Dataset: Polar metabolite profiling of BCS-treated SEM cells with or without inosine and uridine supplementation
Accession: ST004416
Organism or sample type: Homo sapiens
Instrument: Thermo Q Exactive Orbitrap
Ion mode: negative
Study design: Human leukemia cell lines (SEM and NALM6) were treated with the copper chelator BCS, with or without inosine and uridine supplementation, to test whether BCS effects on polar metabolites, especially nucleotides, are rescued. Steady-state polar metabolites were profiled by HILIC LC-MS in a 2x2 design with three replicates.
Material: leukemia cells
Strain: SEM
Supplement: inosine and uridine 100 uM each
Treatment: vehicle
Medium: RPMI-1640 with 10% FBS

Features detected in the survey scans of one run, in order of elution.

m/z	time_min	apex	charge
231.973	14.85	2.8e4	-
135.972	14.85	2.8e4	-
236.005	14.85	2.6e4	-
167.000	14.85	2.2e4	-
111.030	14.85	2.0e4	-
273.025	14.85	2.0e4	-
260.918	14.85	1.8e4	-
479.068	14.87	3.4e4	-
184.992	14.87	1.9e4	-
139.977	14.87	1.8e4	-
269.249	14.87	1.7e4	-
134.867	14.89	8.4e4	-
198.987	14.89	2.3e4	-
95.025	14.89	1.9e4	-
378.871	14.89	1.9e4	-
365.009	14.91	2.3e4	-
126.906	14.91	2.0e4	-
185.156	14.93	3.1e4	-
310.902	14.93	2.0e4	-
233.031	14.95	2.5e4	-
165.032	14.95	2.4e4	-
277.145	14.95	2.4e4	-
189.041	14.95	2.4e4	-
169.027	14.95	2.3e4	-
164.985	14.97	3.2e4	-
427.958	14.97	3.0e4	-
169.989	14.97	2.8e4	-
330.980	14.97	2.8e4	-
108.005	14.97	2.7e4	-
217.977	14.97	2.6e4	-
274.880	14.97	2.6e4	-
94.984	14.97	2.5e4	-
214.072	14.97	2.2e4	-
137.045	14.97	1.8e4	-
228.161	14.99	2.0e4	-
258.008	14.99	1.8e4	-
112.990	15.01	1.9e5	-
98.967	15.01	1.1e5	-
378.988	15.01	1.1e5	-
128.012	15.01	3.8e4	-
275.979	15.01	2.9e4	-
127.042	15.01	2.5e4	-
414.962	15.01	2.4e4	-
156.003	15.01	1.9e4	-
157.015	15.03	5.6e4	-
143.036	15.03	2.3e4	-
341.109	15.03	2.3e4	-
127.053	15.03	2.1e4	-
391.982	15.03	1.9e4	-
212.974	15.05	9.4e4	-
167.977	15.05	6.4e4	-
360.888	15.05	2.8e4	-
454.923	15.05	2.2e4	-
178.935	15.05	1.9e4	-
153.993	15.07	2.7e4	-
219.042	15.07	2.3e4	-
174.963	15.07	2.2e4	-
102.742	15.07	2.0e4	-
171.001	15.07	1.9e4	-
432.942	15.09	5.4e4	-
175.017	15.09	3.7e4	-
153.994	15.09	2.6e4	-
94.983	15.09	2.3e4	-
327.181	15.09	1.9e4	-
412.955	15.13	8.4e5	1
410.988	15.13	7.4e4	-
410.983	15.13	5.8e4	-
410.996	15.13	2.9e4	-
225.005	15.13	2.6e4	-
216.993	15.13	2.4e4	-
213.187	15.13	2.2e4	-
166.045	15.13	2.2e4	-
334.896	15.13	2.2e4	-
297.917	15.15	2.8e4	-
166.052	15.15	2.2e4	-
199.135	15.15	2.1e4	-
329.925	15.15	2.0e4	-
260.918	15.15	2.0e4	-
96.960	15.17	6.0e5	-
228.999	15.17	1.0e5	-
533.059	15.17	2.8e4	-
125.902	15.17	2.6e4	-
363.996	15.17	2.1e4	-
259.046	15.20	2.6e4	-
167.000	15.20	2.3e4	-
139.977	15.20	1.7e4	-
207.013	15.22	3.0e4	-
174.910	15.22	2.2e4	-
215.986	15.22	1.9e4	-
103.041	15.22	1.9e4	-
169.099	15.22	1.9e4	-
268.046	15.24	3.3e4	-
139.011	15.24	2.6e4	-
235.954	15.24	2.6e4	-
94.984	15.24	2.5e4	-
430.864	15.24	2.5e4	-
281.249	15.24	2.3e4	-
150.003	15.24	2.2e4	-
338.989	15.24	2.2e4	-
179.036	15.24	1.9e4	-
335.902	15.26	1.8e4	-
217.036	15.26	1.8e4	-
275.041	15.26	1.7e4	-
258.894	15.28	2.8e4	-
145.985	15.30	2.2e4	-
333.019	15.30	2.1e4	-
215.014	15.30	2.0e4	-
371.975	15.30	2.0e4	-
175.087	15.30	1.8e4	-
169.027	15.30	1.7e4	-
271.987	15.32	7.2e4	-
280.903	15.32	4.6e4	-
128.011	15.32	3.6e4	-
194.988	15.32	1.9e4	-
175.034	15.34	4.3e4	-
174.963	15.34	2.8e4	-
123.058	15.34	2.5e4	-
219.042	15.34	2.2e4	-
204.031	15.34	1.9e4	-
184.026	15.34	1.8e4	-
118.024	15.36	2.5e4	-
92.027	15.36	2.4e4	-
216.993	15.36	2.1e4	-
166.024	15.36	2.0e4	-
216.052	15.36	1.9e4	-
96.960	15.38	5.6e5	-
141.003	15.38	9.6e4	-
138.003	15.38	5.5e4	-
398.957	15.38	2.4e4	-
137.045	15.38	2.0e4	-
108.046	15.38	1.8e4	-
184.992	15.40	4.8e4	-
242.961	15.40	3.0e4	-
313.931	15.40	2.3e4	-
481.977	15.40	1.7e4	-
444.948	15.42	1.6e5	-
335.008	15.42	8.9e4	-
135.022	15.42	2.7e4	-
405.031	15.42	2.2e4	-
245.954	15.44	6.3e4	-
376.861	15.44	2.1e4	-
170.981	15.44	2.1e4	-
260.918	15.44	1.8e4	-
276.932	15.46	3.6e4	-
233.031	15.46	1.7e4	-
165.032	15.46	1.7e4	-
274.880	15.48	2.5e4	-
269.212	15.48	2.5e4	-
126.032	15.48	2.2e4	-
445.951	15.50	2.8e4	-
183.114	15.50	2.3e4	-
289.029	15.50	1.7e4	-
446.944	15.52	2.2e4	-
202.073	15.52	2.0e4	-
240.871	15.52	1.8e4	-
175.018	15.54	3.8e4	-
328.031	15.54	2.4e4	-
276.901	15.54	2.0e4	-
96.960	15.56	5.8e5	-
359.026	15.56	4.4e4	-
258.008	15.56	2.3e4	-
185.970	15.56	2.3e4	-
235.954	15.56	2.0e4	-
189.041	15.56	1.8e4	-
224.057	15.56	1.7e4	-
258.921	15.58	1.7e5	-
310.878	15.58	2.6e4	-
381.970	15.58	2.5e4	-
174.910	15.58	2.2e4	-
102.020	15.58	2.2e4	-
128.008	15.58	2.0e4	-
135.047	15.58	2.0e4	-
173.119	15.58	1.9e4	-
176.943	15.58	1.9e4	-
779.962	15.60	6.8e4	-
128.012	15.60	4.7e4	-
206.031	15.60	3.0e4	-
94.984	15.60	2.6e4	-
124.989	15.62	2.5e4	-
242.904	15.62	2.4e4	-
194.047	15.62	2.2e4	-
118.024	15.62	1.9e4	-
132.032	15.62	1.9e4	-
781.961	15.62	1.7e4	-
124.005	15.64	3.0e4	-
330.980	15.64	2.5e4	-
169.099	15.64	2.1e4	-
389.475	15.66	9.8e4	2
184.962	15.66	2.1e4	-
108.046	15.66	2.0e4	-
494.890	15.68	2.4e4	-
780.965	15.68	2.3e4	-
121.001	15.68	2.0e4	-
90.028	15.68	1.7e4	-
217.036	15.71	1.9e4	-
199.098	15.71	1.9e4	-
481.977	15.71	1.9e4	-
104.036	15.71	1.8e4	-
112.990	15.73	1.7e5	-
365.009	15.73	2.5e4	-
